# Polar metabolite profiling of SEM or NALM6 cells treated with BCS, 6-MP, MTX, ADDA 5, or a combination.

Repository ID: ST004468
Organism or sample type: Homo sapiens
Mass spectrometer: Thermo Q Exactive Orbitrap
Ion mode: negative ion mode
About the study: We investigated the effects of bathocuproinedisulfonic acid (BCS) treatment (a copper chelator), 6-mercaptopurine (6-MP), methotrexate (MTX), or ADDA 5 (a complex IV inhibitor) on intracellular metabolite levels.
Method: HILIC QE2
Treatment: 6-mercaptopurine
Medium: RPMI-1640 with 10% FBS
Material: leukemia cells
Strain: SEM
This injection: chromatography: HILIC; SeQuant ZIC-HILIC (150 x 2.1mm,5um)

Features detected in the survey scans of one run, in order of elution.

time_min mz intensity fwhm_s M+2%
9.79 323.062 2.0e6 35 -
9.79 132.032 1.8e6 4 -
9.79 134.049 4.1e5 16 -
9.79 216.052 2.3e5 22 -
9.79 267.072 1.8e5 7 -
9.79 96.009 1.5e5 9 -
9.79 306.008 1.3e5 7 -
9.81 294.083 9.4e5 15 -
9.81 122.987 5.1e5 16 -
9.81 190.073 2.3e5 15 -
9.81 218.036 1.8e5 10 -
9.81 245.063 1.3e5 10 -
9.83 549.134 1.3e5 12 -
9.83 78.959 1.2e6 10 -
9.83 130.052 6.2e5 12 -
9.83 95.962 2.6e5 16 -
9.83 201.052 2.1e5 18 -
9.83 156.031 2.0e5 12 -
9.83 140.967 1.7e5 16 -
9.83 367.071 1.5e5 13 -
9.83 234.062 1.3e5 13 -
9.86 300.049 2.4e5 13 -
9.86 183.031 2.2e5 22 -
9.86 163.053 1.6e5 22 -
9.86 563.950 1.5e5 20 -
9.86 197.008 1.3e5 9 -
9.86 278.999 1.3e5 22 -
9.88 340.963 2.6e5 16 -
9.88 341.955 1.6e5 16 -
9.88 137.042 1.2e6 12 -
9.88 118.052 6.9e5 13 -
9.88 686.124 6.5e5 12 -
9.88 88.040 3.6e5 13 -
9.88 225.052 2.4e5 15 -
9.88 166.056 2.0e5 29 -
9.88 248.041 1.8e5 13 -
9.88 115.078 1.4e5 12 -
9.91 320.063 1.9e6 42 -
9.91 339.959 1.8e6 18 -
9.91 335.062 8.4e5 18 -
9.91 327.047 6.4e5 13 -
9.91 197.058 3.3e5 15 -
9.91 150.045 3.3e5 12 -
9.91 689.128 1.7e5 9 -
9.91 352.089 1.5e5 19 -
9.91 290.099 1.4e5 18 -
9.91 361.022 1.4e5 32 -
9.93 124.000 1.5e6 13 -
9.93 114.021 4.0e5 22 -
9.93 181.063 3.5e5 18 -
9.93 108.005 3.3e5 25 -
9.93 123.058 3.1e5 19 -
9.93 453.088 3.0e5 19 -
9.93 144.032 3.0e5 28 -
9.93 153.068 2.5e5 12 -
9.93 226.084 2.3e5 10 -
9.93 363.057 2.3e5 12 -
9.93 308.069 2.1e5 12 -
9.93 248.969 2.0e5 13 -
9.93 160.009 1.7e5 7 -
9.93 260.071 1.5e5 9 -
9.95 286.050 2.1e5 6 -
9.95 614.145 1.6e5 23 -
9.96 126.021 4.0e5 37 -
9.96 437.083 3.8e5 15 -
9.96 251.024 3.8e5 10 -
9.96 525.037 3.6e5 16 -
9.96 558.066 1.7e5 12 -
9.96 236.998 1.2e5 6 -
9.98 334.126 1.4e5 12 -
9.98 259.057 6.3e5 13 -
9.98 675.072 2.4e5 7 22
9.98 352.997 2.4e5 11 -
9.98 154.998 1.9e5 6 -
9.98 153.032 1.8e5 18 -
9.98 433.084 1.6e5 19 -
9.98 116.037 1.4e5 34 -
10.01 436.082 2.1e6 14 -
10.01 199.026 5.0e5 22 -
10.01 154.052 2.9e5 19 -
10.01 151.995 2.4e5 29 -
10.01 276.044 2.2e5 15 -
10.01 179.047 2.2e5 18 -
10.01 341.045 2.1e5 15 -
10.01 81.046 1.7e5 19 -
10.01 979.134 1.7e5 12 -
10.01 362.054 1.6e5 13 -
10.01 717.067 1.6e5 7 -
10.01 354.994 1.5e5 10 -
10.03 199.983 1.4e6 28 -
10.03 363.034 6.2e5 13 -
10.03 151.052 3.8e5 28 -
10.03 136.042 3.4e5 26 -
10.03 124.042 3.1e5 23 -
10.03 191.011 1.9e5 6 -
10.03 122.992 1.8e5 31 -
10.03 138.003 1.4e5 22 -
10.05 257.981 1.8e6 3 18
10.05 275.041 1.5e6 19 -
10.05 291.083 1.4e6 13 -
